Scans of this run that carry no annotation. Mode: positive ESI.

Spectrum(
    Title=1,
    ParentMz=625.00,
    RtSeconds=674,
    mass=[496.831, 496.330, 443.335, 416.176, 386.164, 385.162, 384.150, 342.317, 296.238, 282.222, 279.094, 276.175, 269.109, 257.107, 256.101, 201.047, 160.076, 98.962],
    rel=[28, 59, 24, 23, 24, 85, 54, 20, 20, 26, 41, 61, 21, 41, 45, 38, 100, 19]
)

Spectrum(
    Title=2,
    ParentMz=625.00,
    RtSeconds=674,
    mass=[512.504, 496.831, 496.329, 443.335, 385.167, 384.150, 342.316, 310.253, 296.238, 282.223, 279.095, 276.176, 257.108, 256.101, 201.047, 160.076, 100.076, 98.962],
    rel=[20, 31, 62, 25, 70, 39, 19, 21, 23, 28, 45, 81, 43, 44, 45, 100, 20, 21]
)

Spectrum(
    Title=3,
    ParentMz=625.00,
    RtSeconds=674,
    mass=[512.505, 496.833, 496.329, 443.333, 385.172, 330.316, 310.253, 296.238, 282.223, 279.094, 277.180, 276.175, 257.108, 256.100, 201.047, 160.076, 100.077, 98.962],
    rel=[38, 31, 54, 26, 55, 20, 20, 22, 26, 45, 21, 83, 43, 35, 43, 100, 20, 19]
)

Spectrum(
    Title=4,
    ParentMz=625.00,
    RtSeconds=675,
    mass=[512.505, 496.832, 496.329, 443.336, 385.175, 342.314, 330.316, 296.238, 282.223, 279.094, 278.189, 276.176, 257.107, 256.101, 201.047, 160.076, 100.076, 98.962],
    rel=[57, 23, 54, 28, 42, 20, 21, 23, 27, 38, 19, 77, 43, 33, 45, 100, 19, 23]
)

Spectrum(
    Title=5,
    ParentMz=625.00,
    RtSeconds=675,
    mass=[512.504, 496.832, 496.330, 487.361, 443.335, 385.177, 330.316, 310.255, 282.223, 279.094, 278.192, 276.175, 257.107, 256.101, 201.047, 160.076, 100.076, 98.962],
    rel=[56, 23, 49, 20, 28, 41, 26, 21, 30, 48, 21, 68, 42, 33, 49, 100, 21, 25]
)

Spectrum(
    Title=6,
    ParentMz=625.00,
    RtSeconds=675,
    mass=[512.505, 496.831, 496.329, 443.336, 385.179, 342.316, 330.316, 310.254, 296.237, 282.223, 279.094, 276.175, 257.108, 256.100, 201.047, 160.076, 100.076, 98.962],
    rel=[44, 22, 47, 26, 44, 19, 26, 19, 18, 24, 44, 47, 38, 32, 48, 100, 21, 21]
)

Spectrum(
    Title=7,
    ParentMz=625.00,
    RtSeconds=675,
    mass=[512.504, 496.830, 496.330, 487.359, 443.335, 385.177, 330.316, 298.254, 282.222, 279.094, 276.175, 270.279, 257.107, 256.101, 201.047, 160.076, 100.077, 98.962],
    rel=[32, 20, 41, 18, 27, 38, 29, 18, 27, 50, 32, 23, 40, 34, 44, 100, 21, 24]
)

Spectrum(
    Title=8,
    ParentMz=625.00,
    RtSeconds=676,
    mass=[512.506, 496.830, 496.328, 443.335, 385.179, 342.316, 330.316, 296.238, 282.222, 279.094, 276.175, 270.279, 257.108, 256.101, 201.047, 160.077, 100.076, 98.962],
    rel=[19, 16, 32, 24, 42, 17, 27, 21, 25, 48, 20, 30, 36, 30, 48, 100, 16, 20]
)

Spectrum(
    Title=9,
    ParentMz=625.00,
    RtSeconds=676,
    mass=[496.328, 487.363, 443.335, 385.178, 344.333, 342.316, 330.316, 310.254, 296.239, 282.222, 279.094, 270.280, 257.107, 256.100, 201.047, 160.076, 100.076, 98.962],
    rel=[29, 19, 25, 42, 19, 20, 25, 18, 24, 27, 49, 38, 39, 28, 48, 100, 20, 23]
)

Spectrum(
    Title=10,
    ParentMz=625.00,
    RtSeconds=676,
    mass=[496.329, 487.360, 443.335, 385.178, 344.332, 342.316, 330.316, 310.254, 296.237, 282.222, 279.094, 270.280, 257.108, 256.100, 201.046, 160.076, 100.076, 98.961],
    rel=[30, 20, 27, 39, 25, 20, 26, 17, 26, 30, 50, 38, 43, 30, 44, 100, 22, 21]
)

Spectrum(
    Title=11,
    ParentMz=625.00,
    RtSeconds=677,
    mass=[496.330, 443.334, 385.179, 344.332, 342.316, 330.317, 310.253, 296.238, 282.223, 279.094, 270.280, 257.107, 256.100, 201.047, 160.076, 117.059, 100.076, 98.962],
    rel=[24, 26, 41, 25, 19, 23, 18, 30, 27, 49, 32, 42, 29, 43, 100, 16, 20, 23]
)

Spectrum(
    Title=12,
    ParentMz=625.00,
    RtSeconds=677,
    mass=[496.329, 443.334, 399.309, 385.178, 344.331, 342.316, 330.317, 310.253, 296.239, 282.223, 279.094, 270.279, 257.108, 256.100, 201.047, 160.076, 100.076, 98.961],
    rel=[20, 23, 17, 37, 27, 20, 21, 19, 30, 21, 50, 24, 47, 33, 48, 100, 23, 21]
)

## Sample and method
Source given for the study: cover crops
Setting: hydroponic
Material: root exudate
Method: UPLC T3 column, positive mode, Q-TOF DIA
Data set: CoverCrop RootExudates LCMS/MS DIA
